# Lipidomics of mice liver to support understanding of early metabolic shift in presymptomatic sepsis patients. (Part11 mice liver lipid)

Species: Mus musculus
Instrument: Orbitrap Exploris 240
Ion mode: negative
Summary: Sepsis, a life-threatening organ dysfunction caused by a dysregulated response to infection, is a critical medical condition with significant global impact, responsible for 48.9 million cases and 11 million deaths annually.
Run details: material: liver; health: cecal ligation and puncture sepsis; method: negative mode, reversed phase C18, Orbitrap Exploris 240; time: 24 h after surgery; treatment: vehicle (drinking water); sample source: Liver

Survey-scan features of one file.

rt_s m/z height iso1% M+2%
392 683.172 1.1e7 65 52
392 797.165 4.7e6 67 -
392 800.544 2.6e6 44 14
392 202.079 2.3e6 10 -
392 729.177 1.3e6 66 47
393 593.122 7.0e7 55 42
393 639.128 4.3e6 54 41
393 521.082 6.7e5 51 32
395 788.546 8.9e5 48 15
396 242.943 6.2e5 - -
397 546.189 2.0e6 32 89
397 590.333 9.0e5 - -
397 550.183 6.5e5 - -
397 547.322 3.2e6 34 7
397 556.218 1.5e6 35 61
397 421.226 6.1e5 23 -
397 887.671 6.0e5 52 17
397 249.978 5.9e5 - -
397 600.225 5.1e5 56 61
399 591.329 3.3e6 33 -
399 221.025 1.9e6 - -
400 206.973 1.1e7 5 2
400 210.950 1.5e6 - -
400 256.955 1.4e6 - -
400 597.304 9.4e5 27 8
400 815.553 6.3e5 49 9
403 747.565 5.3e6 43 12
403 902.522 5.9e5 - -
403 202.079 1.5e6 14 -
404 817.157 7.5e5 79 60
406 850.560 1.1e8 52 16
406 738.507 4.0e6 46 12
406 909.552 5.9e5 50 23
409 918.547 3.9e6 55 17
409 980.517 2.1e6 55 21
409 493.242 1.2e6 - -
409 840.531 1.2e6 56 40
410 893.155 1.2e6 85 73
410 986.534 7.2e5 51 19
411 1048.505 7.1e5 57 23
412 346.018 5.4e5 - -
413 814.560 5.3e5 - -
414 210.950 1.8e6 - -
414 256.955 1.7e6 - -
417 782.637 6.0e5 45 13
418 1074.521 5.0e5 61 -
418 876.575 2.1e7 55 17
418 944.563 2.1e6 52 18
418 1006.533 1.1e6 57 20
419 866.546 6.5e5 - -
420 834.528 8.0e6 51 16
420 856.510 6.5e5 55 21
422 299.002 7.0e5 - -
428 776.544 2.1e6 46 13
428 887.193 1.6e6 75 56
428 304.914 6.5e5 - -
432 953.537 1.4e6 58 19
432 1015.508 8.5e5 49 18
433 956.517 9.1e5 - -
433 816.530 5.4e5 - -
433 885.549 4.6e7 52 16
434 894.547 1.7e6 51 -
436 826.560 4.5e7 51 14
438 762.508 8.7e7 48 13
439 685.481 7.5e5 41 -
439 830.495 2.5e6 50 15
441 892.465 1.4e6 55 -
445 210.950 1.4e6 - -
445 256.955 1.3e6 - -
445 299.002 5.1e5 - -
446 920.562 9.2e5 60 18
447 869.165 6.1e5 78 90
447 749.581 5.7e5 47 -
448 856.510 1.1e6 57 16
448 918.482 6.3e5 62 14
448 648.482 5.5e5 42 -
448 852.575 1.3e7 53 15
448 747.518 1.8e6 44 14
448 864.575 5.2e5 51 24
449 788.523 2.3e7 51 14
449 743.139 2.1e7 66 54
449 810.528 5.0e6 49 13
449 580.494 1.4e6 32 9
449 861.550 1.2e6 43 16
449 744.563 7.0e5 46 19
450 833.189 1.4e6 75 69
450 789.145 1.5e6 69 51
450 727.108 7.7e5 69 60
452 817.156 1.3e6 83 67
452 803.196 1.2e6 72 50
453 202.079 1.8e6 - -
455 802.560 1.4e8 47 13
456 667.141 7.7e6 65 51
456 713.147 1.1e6 59 59
457 595.101 3.5e6 51 39
458 870.547 4.3e6 48 13
458 932.518 2.1e6 53 17
458 792.531 1.3e6 48 39
459 854.523 6.5e5 53 -
460 938.534 8.4e5 52 13
461 1000.505 8.3e5 49 21
461 206.973 7.0e6 5 2
463 221.025 1.2e6 9 -
463 299.002 6.3e5 6 -
466 958.533 9.4e5 - -
467 896.563 1.7e6 50 -
467 864.575 1.5e6 55 16
468 959.536 5.2e5 35 -
469 828.575 2.5e7 51 14
469 806.495 2.6e6 46 13
469 743.138 1.1e6 63 47
469 818.547 5.4e5 - -
470 738.508 4.5e7 46 12
470 1478.023 6.9e5 87 47
470 874.482 5.8e5 51 -
471 868.465 1.5e6 55 16
473 936.452 5.8e5 - -
478 1040.122 2.3e6 90 107
478 1032.091 1.7e6 66 60
478 1050.152 1.5e6 96 -
478 1030.093 1.2e6 81 -
480 1021.197 1.1e7 91 83
480 1071.180 6.6e5 - -
481 943.203 2.9e6 66 43
481 1052.152 1.3e6 - -
481 387.097 6.6e5 32 20
481 461.116 5.3e5 - -
482 951.234 1.6e7 90 84
482 313.078 6.2e6 23 13
482 239.060 4.2e6 - -
482 852.575 3.0e6 48 -
482 941.205 2.5e6 89 -
482 297.047 8.2e5 - -
482 223.028 2.6e6 - -
482 968.223 1.4e6 94 82
482 1019.221 8.3e5 90 -
482 962.468 6.4e5 50 -
482 240.059 5.7e5 9 8
482 977.230 5.3e5 95 78
484 764.523 2.3e7 47 13
484 894.481 1.1e6 58 20
484 1053.155 7.2e5 - -
484 832.510 2.1e6 46 16
484 900.498 5.2e5 - -
485 887.565 1.3e6 53 18
485 773.533 5.1e5 52 16
486 797.604 2.2e6 44 12
486 947.182 9.1e5 80 70
488 743.139 1.8e7 70 60
488 833.189 1.7e6 82 75
488 789.144 1.5e6 64 56
488 869.165 1.0e6 78 103
489 854.589 1.5e6 48 -
490 714.508 2.6e7 43 11
490 844.465 1.2e6 51 16
491 782.495 2.1e6 44 12
491 896.563 7.1e5 57 -
491 912.453 6.1e5 54 -
492 828.575 8.1e6 49 14
492 567.088 6.3e5 52 35
492 850.482 5.0e5 45 -
493 667.141 7.6e5 62 48
494 746.513 2.7e6 49 12
504 776.523 1.5e6 47 13
504 870.481 6.6e5 50 17
505 840.575 1.2e6 51 17
505 808.510 1.1e6 47 14
506 740.523 1.2e7 45 12
506 816.576 6.0e5 50 -
508 855.594 5.6e5 32 6
509 772.528 5.7e5 56 15
509 219.845 5.7e5 - -
520 764.523 2.5e6 51 15
521 304.914 6.8e5 - -
526 816.575 2.3e6 49 14
535 722.513 3.1e6 45 13
535 854.591 9.3e5 54 16
535 202.079 8.2e5 - -
536 1076.537 7.4e5 59 25
537 493.242 1.3e6 - -
538 775.597 9.3e5 44 -
539 946.578 3.5e6 60 20
539 1008.549 1.9e6 52 20
539 868.562 1.2e6 56 48
540 878.591 4.5e7 54 16
540 817.158 1.0e6 79 66
540 1014.565 7.2e5 - -
540 930.554 5.6e5 - -
544 752.523 1.7e6 48 14
546 778.560 4.5e6 45 12
546 210.950 1.8e6 - -
546 256.955 1.7e6 - -
546 766.539 5.4e5 48 31
547 748.528 8.4e5 52 -
547 904.606 7.4e5 55 20
552 304.914 6.0e5 - -
559 299.002 8.5e5 - -
561 346.018 5.2e5 18 -
564 794.547 1.1e6 47 41
565 804.576 4.3e7 47 13
